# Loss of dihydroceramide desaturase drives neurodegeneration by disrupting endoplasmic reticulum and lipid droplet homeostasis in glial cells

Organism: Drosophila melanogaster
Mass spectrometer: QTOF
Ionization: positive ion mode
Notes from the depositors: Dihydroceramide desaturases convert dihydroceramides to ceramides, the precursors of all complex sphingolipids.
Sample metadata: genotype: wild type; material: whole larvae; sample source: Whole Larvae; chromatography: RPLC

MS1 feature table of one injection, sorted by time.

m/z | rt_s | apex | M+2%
473.431 | 545 | 1.4e3 | -
430.365 | 545 | 1.9e3 | -
424.283 | 545 | 1.4e3 | -
408.309 | 546 | 2.6e3 | -
487.447 | 546 | 2.6e3 | -
1096.793 | 546 | 2.1e3 | 25
123.088 | 546 | 1.4e3 | -
228.196 | 547 | 3.6e3 | -
372.103 | 547 | 3.6e3 | -
223.064 | 547 | 1.6e3 | -
371.101 | 548 | 8.5e3 | -
373.100 | 548 | 2.0e3 | -
227.207 | 548 | 1.9e3 | -
559.131 | 548 | 1.5e3 | -
581.186 | 548 | 1.5e3 | -
537.149 | 548 | 1.4e3 | -
642.515 | 549 | 2.8e3 | -
584.423 | 551 | 1.6e3 | -
1052.766 | 552 | 3.0e3 | 19
453.229 | 553 | 1.9e3 | -
513.388 | 557 | 7.6e3 | -
1008.739 | 558 | 3.2e3 | 20
598.489 | 559 | 3.5e3 | -
514.391 | 559 | 1.9e3 | -
491.375 | 564 | 5.9e3 | -
964.714 | 564 | 3.6e3 | 18
113.081 | 565 | 1.5e3 | -
239.225 | 566 | 8.8e3 | -
554.463 | 568 | 3.7e3 | -
469.362 | 570 | 3.8e3 | -
456.830 | 570 | 1.6e3 | -
920.687 | 571 | 3.9e3 | 23
482.416 | 571 | 1.6e3 | -
439.213 | 572 | 2.0e3 | -
618.487 | 574 | 2.0e3 | -
387.304 | 575 | 2.0e3 | -
539.349 | 576 | 8.0e3 | -
517.367 | 576 | 4.5e3 | -
555.322 | 576 | 1.7e3 | -
383.330 | 576 | 1.4e3 | -
876.662 | 577 | 4.4e3 | -
510.437 | 577 | 4.4e3 | -
447.348 | 578 | 1.8e3 | -
228.196 | 579 | 3.2e3 | -
430.365 | 579 | 2.3e3 | -
408.309 | 579 | 2.2e3 | -
424.282 | 579 | 1.4e3 | -
487.447 | 579 | 2.4e3 | -
244.191 | 579 | 1.4e3 | -
473.432 | 580 | 1.5e3 | -
832.635 | 584 | 4.3e3 | 21
455.335 | 585 | 1.4e3 | -
411.326 | 587 | 2.8e3 | -
466.410 | 588 | 3.7e3 | -
788.609 | 592 | 4.6e3 | -
581.339 | 594 | 1.4e3 | -
565.365 | 594 | 6.6e3 | 14
413.320 | 594 | 1.5e3 | -
543.383 | 595 | 3.3e3 | 20
644.502 | 595 | 1.7e3 | -
738.425 | 597 | 1.5e3 | -
654.332 | 597 | 1.4e3 | -
440.860 | 598 | 3.4e3 | -
422.384 | 598 | 2.5e3 | -
745.586 | 599 | 1.6e3 | -
744.583 | 600 | 3.6e3 | -
873.488 | 603 | 1.5e3 | -
835.587 | 604 | 1.7e3 | -
563.071 | 604 | 1.5e3 | -
458.421 | 604 | 2.3e3 | -
700.557 | 607 | 3.2e3 | -
110.071 | 607 | 1.5e3 | -
548.396 | 608 | 1.5e3 | -
813.574 | 609 | 2.2e3 | -
399.209 | 609 | 1.9e3 | -
378.358 | 609 | 1.6e3 | -
791.561 | 613 | 2.7e3 | -
450.379 | 613 | 2.4e3 | -
471.309 | 613 | 1.9e3 | -
656.530 | 616 | 3.1e3 | -
769.548 | 617 | 4.5e3 | -
519.045 | 619 | 1.5e3 | -
458.420 | 620 | 2.0e3 | -
1279.647 | 620 | 5.2e3 | -
1602.560 | 620 | 1.9e3 | -
1279.447 | 621 | 6.7e3 | -
303.226 | 621 | 1.4e3 | -
1602.811 | 621 | 4.0e3 | -
1598.052 | 621 | 3.2e3 | -
1283.643 | 621 | 2.6e3 | -
1283.441 | 621 | 2.2e3 | -
1603.561 | 622 | 5.1e3 | -
1279.047 | 622 | 5.1e3 | -
1283.843 | 622 | 2.9e3 | -
504.355 | 622 | 2.3e3 | -
747.535 | 622 | 6.2e3 | -
1603.061 | 622 | 5.7e3 | 59
1279.848 | 622 | 4.1e3 | -
1278.845 | 622 | 2.6e3 | -
1610.047 | 622 | 1.6e3 | -
1283.242 | 622 | 1.3e3 | -
1279.247 | 623 | 6.9e3 | -
1604.552 | 623 | 4.9e3 | -
1284.445 | 623 | 1.5e3 | -
1284.245 | 623 | 1.9e3 | -
510.356 | 623 | 1.4e3 | -
1284.043 | 624 | 2.6e3 | -
1609.796 | 624 | 1.6e3 | -
284.294 | 624 | 1.6e3 | -
236.903 | 624 | 1.5e3 | -
1610.296 | 625 | 1.5e3 | -
726.525 | 627 | 2.9e3 | -
612.505 | 627 | 2.6e3 | -
725.522 | 628 | 6.9e3 | -
470.420 | 631 | 5.6e3 | -
703.509 | 632 | 8.5e3 | -
266.244 | 634 | 1.8e3 | -
568.479 | 634 | 1.8e3 | -
453.229 | 634 | 1.4e3 | -
899.504 | 635 | 2.8e3 | -
317.241 | 637 | 3.0e3 | -
230.248 | 637 | 1.5e3 | -
341.305 | 638 | 1.6e3 | -
359.316 | 639 | 2.2e3 | -
397.272 | 639 | 1.5e3 | -
381.298 | 639 | 1.9e3 | -
739.605 | 639 | 1.6e3 | -
747.591 | 640 | 2.8e3 | -
763.566 | 640 | 1.5e3 | -
462.844 | 641 | 1.7e3 | -
1084.944 | 641 | 2.4e3 | -
242.917 | 642 | 4.7e3 | -
310.311 | 643 | 2.9e3 | -
524.452 | 646 | 1.8e3 | -
637.971 | 647 | 7.4e3 | -
468.441 | 648 | 3.1e3 | -
288.914 | 648 | 1.5e3 | -
616.461 | 652 | 3.5e3 | -
480.426 | 656 | 1.4e3 | -
320.256 | 657 | 2.0e3 | -
812.715 | 658 | 3.1e3 | -
595.208 | 658 | 1.7e3 | -
601.225 | 658 | 4.4e3 | -
826.730 | 658 | 3.0e3 | -
798.699 | 658 | 1.6e3 | -
626.591 | 658 | 1.6e3 | -
109.101 | 658 | 1.5e3 | -
593.443 | 659 | 8.7e3 | -
1168.850 | 659 | 1.8e3 | 28
398.275 | 659 | 1.6e3 | -
663.195 | 659 | 1.3e3 | -
57.070 | 659 | 2.3e3 | -
558.252 | 659 | 1.6e3 | -
285.280 | 659 | 1.5e3 | -
298.274 | 659 | 1.4e3 | -
220.935 | 660 | 8.7e3 | -
762.568 | 660 | 4.0e3 | -
782.666 | 660 | 2.8e3 | -
149.024 | 660 | 2.2e3 | -
152.107 | 660 | 1.4e3 | -
397.272 | 660 | 6.4e3 | -
427.291 | 660 | 4.7e3 | -
403.233 | 660 | 4.2e3 | -
768.650 | 660 | 4.1e3 | -
443.268 | 660 | 4.0e3 | -
557.249 | 660 | 3.7e3 | -
801.575 | 660 | 2.6e3 | 26
785.598 | 660 | 2.3e3 | 38
573.226 | 660 | 2.0e3 | -
931.535 | 660 | 1.7e3 | -
392.288 | 660 | 1.6e3 | -
95.086 | 660 | 1.4e3 | -
341.305 | 661 | 8.3e3 | -
296.258 | 661 | 4.0e3 | -
276.196 | 661 | 1.5e3 | -
267.268 | 661 | 5.7e3 | -
625.588 | 661 | 3.4e3 | -
511.255 | 661 | 3.3e3 | -
725.610 | 661 | 1.8e3 | -
428.293 | 662 | 1.7e3 | -
391.284 | 662 | 4.9e3 | -
579.235 | 662 | 3.7e3 | -
449.279 | 662 | 1.8e3 | -
280.264 | 663 | 3.3e3 | -
966.629 | 663 | 1.7e3 | -
672.460 | 663 | 1.7e3 | -
925.519 | 663 | 2.7e3 | 21
284.294 | 663 | 1.4e3 | -
1125.826 | 663 | 1.3e3 | -
585.430 | 664 | 1.8e3 | -
228.196 | 664 | 1.4e3 | -
571.430 | 664 | 8.8e3 | -
490.339 | 664 | 1.7e3 | -
123.086 | 664 | 1.6e3 | -
1124.823 | 665 | 2.1e3 | -
318.241 | 665 | 2.1e3 | -
425.214 | 666 | 2.8e3 | -
647.569 | 667 | 1.5e3 | -
123.089 | 668 | 1.5e3 | -
549.417 | 670 | 7.8e3 | -
1080.797 | 671 | 2.4e3 | -
635.991 | 671 | 1.4e3 | -
336.326 | 672 | 6.1e3 | -
1037.774 | 676 | 2.0e3 | -
580.397 | 676 | 1.9e3 | -
527.404 | 677 | 6.8e3 | -
655.205 | 677 | 3.1e3 | 46
371.101 | 677 | 2.9e3 | 19
649.123 | 677 | 1.8e3 | 51
633.150 | 677 | 1.5e3 | -
1036.771 | 678 | 2.6e3 | -
399.208 | 678 | 1.6e3 | -
355.242 | 679 | 1.7e3 | -
225.210 | 680 | 3.9e3 | -
227.207 | 680 | 1.4e3 | -
1089.889 | 681 | 1.7e3 | -
1089.638 | 681 | 1.5e3 | -
241.222 | 682 | 3.0e3 | -
505.390 | 683 | 4.8e3 | -
992.745 | 683 | 3.3e3 | 21
401.342 | 687 | 1.5e3 | -
127.073 | 688 | 2.0e3 | -
458.421 | 689 | 5.7e3 | -
949.722 | 689 | 1.6e3 | -
948.719 | 690 | 3.5e3 | -
483.378 | 690 | 3.4e3 | -
635.490 | 690 | 1.6e3 | -
670.442 | 691 | 1.5e3 | -
369.257 | 692 | 2.5e3 | -
584.424 | 695 | 1.6e3 | -
585.429 | 695 | 2.1e3 | -
905.696 | 697 | 1.9e3 | -
435.321 | 697 | 1.4e3 | -
492.405 | 698 | 6.4e3 | -
429.240 | 698 | 2.2e3 | -
478.390 | 698 | 3.9e3 | -
904.692 | 698 | 3.2e3 | -
395.331 | 698 | 2.0e3 | -
391.284 | 699 | 9.6e3 | -
413.266 | 699 | 6.1e3 | -
149.024 | 699 | 3.0e3 | -
461.364 | 699 | 2.1e3 | -
664.511 | 701 | 2.0e3 | -
288.916 | 701 | 1.7e3 | -
239.225 | 702 | 7.9e3 | -
636.460 | 703 | 4.2e3 | -
439.213 | 703 | 1.4e3 | -
860.666 | 704 | 3.7e3 | -
606.413 | 704 | 3.0e3 | -
637.466 | 705 | 2.0e3 | -
861.670 | 706 | 2.0e3 | -
493.422 | 707 | 1.5e3 | -
240.229 | 707 | 1.6e3 | -
368.425 | 708 | 3.6e3 | -
453.228 | 710 | 1.5e3 | -
567.381 | 711 | 3.1e3 | -
545.398 | 712 | 1.7e3 | -
371.316 | 713 | 2.4e3 | -
816.641 | 713 | 3.7e3 | -
393.298 | 713 | 2.4e3 | -
266.244 | 715 | 1.9e3 | -
694.033 | 716 | 1.8e3 | -
955.590 | 721 | 2.0e3 | 34
971.564 | 721 | 3.3e3 | -
950.634 | 721 | 3.2e3 | 25
772.614 | 722 | 3.3e3 | -
693.532 | 722 | 2.2e3 | -
606.412 | 722 | 3.4e3 | -
493.424 | 722 | 2.3e3 | -
696.456 | 722 | 1.9e3 | -
458.420 | 723 | 2.7e3 | -
972.567 | 723 | 1.9e3 | -
1459.859 | 725 | 1.5e3 | -
876.522 | 726 | 1.6e3 | -
1094.897 | 727 | 8.9e3 | -
1095.399 | 727 | 5.7e3 | -
1095.648 | 727 | 3.2e3 | -
1459.189 | 727 | 1.3e3 | -
1095.147 | 728 | 8.7e3 | -
876.120 | 728 | 2.4e3 | -
875.919 | 728 | 2.0e3 | -
412.865 | 728 | 1.5e3 | -
1094.395 | 729 | 3.5e3 | -
1459.525 | 729 | 1.4e3 | -
1094.646 | 729 | 7.0e3 | -
663.478 | 730 | 1.7e3 | -
1095.899 | 730 | 1.6e3 | -
1100.140 | 730 | 1.6e3 | -
728.588 | 730 | 2.4e3 | -
700.491 | 730 | 2.3e3 | -
662.476 | 731 | 3.5e3 | -
876.319 | 732 | 2.0e3 | -
568.192 | 732 | 1.5e3 | -
538.144 | 736 | 2.3e3 | -
539.145 | 736 | 1.5e3 | -
780.479 | 736 | 2.1e3 | -
93.037 | 736 | 1.5e3 | -
632.428 | 737 | 2.7e3 | -
696.457 | 739 | 2.8e3 | -
684.562 | 739 | 2.4e3 | -
873.488 | 739 | 2.0e3 | -
519.440 | 739 | 1.9e3 | -
723.055 | 740 | 1.7e3 | -
540.427 | 742 | 3.4e3 | -
665.348 | 744 | 1.0e4 | 9
679.363 | 744 | 9.7e3 | 17
694.400 | 744 | 7.6e3 | 11
570.440 | 745 | 1.6e3 | -
551.425 | 746 | 5.9e3 | 15
662.476 | 749 | 6.7e3 | -
640.536 | 750 | 2.4e3 | -
632.429 | 751 | 5.1e3 | -
303.225 | 751 | 1.6e3 | -
264.899 | 752 | 1.9e3 | -
700.491 | 753 | 6.1e3 | 14
633.432 | 753 | 1.8e3 | -
545.456 | 753 | 2.1e3 | -
827.467 | 754 | 1.8e3 | -
751.573 | 754 | 1.7e3 | -
822.513 | 754 | 2.0e3 | -
805.487 | 754 | 1.5e3 | -
726.507 | 758 | 4.3e3 | -
123.091 | 759 | 2.0e3 | -
848.421 | 759 | 1.4e3 | -
596.509 | 759 | 1.6e3 | -
672.457 | 760 | 6.4e3 | -
288.917 | 762 | 1.7e3 | -
899.504 | 763 | 2.4e3 | -
783.924 | 767 | 1.6e3 | -
363.231 | 767 | 1.4e3 | -
456.347 | 768 | 1.5e3 | -
632.428 | 768 | 4.1e3 | -
848.527 | 771 | 8.1e3 | 17
571.472 | 771 | 7.4e3 | 12
853.483 | 771 | 5.2e3 | 16
831.501 | 771 | 4.9e3 | 18
875.463 | 771 | 1.8e3 | -
360.362 | 772 | 1.5e3 | -
726.507 | 772 | 5.7e3 | 14
552.483 | 772 | 1.4e3 | -
321.316 | 773 | 2.6e3 | -
376.297 | 773 | 1.5e3 | -
360.324 | 774 | 3.9e3 | -
64.006 | 774 | 1.5e3 | -
605.465 | 775 | 1.9e3 | -
874.436 | 776 | 1.9e3 | -
766.460 | 776 | 1.7e3 | -
896.417 | 776 | 1.7e3 | -
714.447 | 776 | 1.5e3 | -
153.139 | 782 | 3.0e3 | -
326.378 | 784 | 1.3e3 | -
304.300 | 786 | 1.9e3 | -
160.181 | 787 | 3.0e3 | -
729.224 | 787 | 3.0e3 | 53
630.411 | 788 | 2.3e3 | -
476.407 | 790 | 2.0e3 | -
688.491 | 790 | 3.7e3 | -
879.498 | 792 | 2.1e3 | -
874.543 | 792 | 3.4e3 | 23
857.517 | 792 | 1.5e3 | -
240.229 | 792 | 1.4e3 | -
597.488 | 793 | 1.8e3 | -
664.492 | 794 | 6.6e3 | 9
955.569 | 795 | 8.3e3 | 28
934.640 | 795 | 6.1e3 | 24
939.595 | 795 | 4.1e3 | 25
798.512 | 796 | 4.4e3 | -
781.486 | 797 | 4.9e3 | -
825.449 | 797 | 2.5e3 | -
803.467 | 797 | 6.1e3 | -
642.436 | 797 | 1.8e3 | -
714.506 | 798 | 3.9e3 | -
799.516 | 798 | 1.7e3 | -
131.163 | 799 | 3.3e3 | -
760.513 | 799 | 2.5e3 | -
571.470 | 799 | 1.7e3 | -
715.509 | 799 | 1.6e3 | -
684.462 | 800 | 1.8e3 | -
756.432 | 800 | 1.4e3 | -
900.451 | 801 | 1.5e3 | -
734.545 | 801 | 4.7e3 | -
792.476 | 801 | 2.1e3 | -
714.447 | 802 | 6.3e3 | 23
740.462 | 802 | 4.4e3 | 21
782.493 | 802 | 4.0e3 | 20
760.558 | 802 | 3.3e3 | -
874.436 | 802 | 2.3e3 | 32
834.447 | 802 | 1.8e3 | -
766.462 | 802 | 3.5e3 | -
783.450 | 802 | 1.7e3 | -
778.538 | 803 | 2.8e3 | -
123.088 | 803 | 1.6e3 | -
735.548 | 803 | 1.8e3 | -
896.419 | 803 | 1.6e3 | -
442.302 | 805 | 2.0e3 | -
123.091 | 806 | 1.7e3 | -
706.465 | 807 | 3.2e3 | -
441.298 | 808 | 6.0e3 | -
477.358 | 808 | 3.8e3 | -
678.408 | 808 | 1.4e3 | -
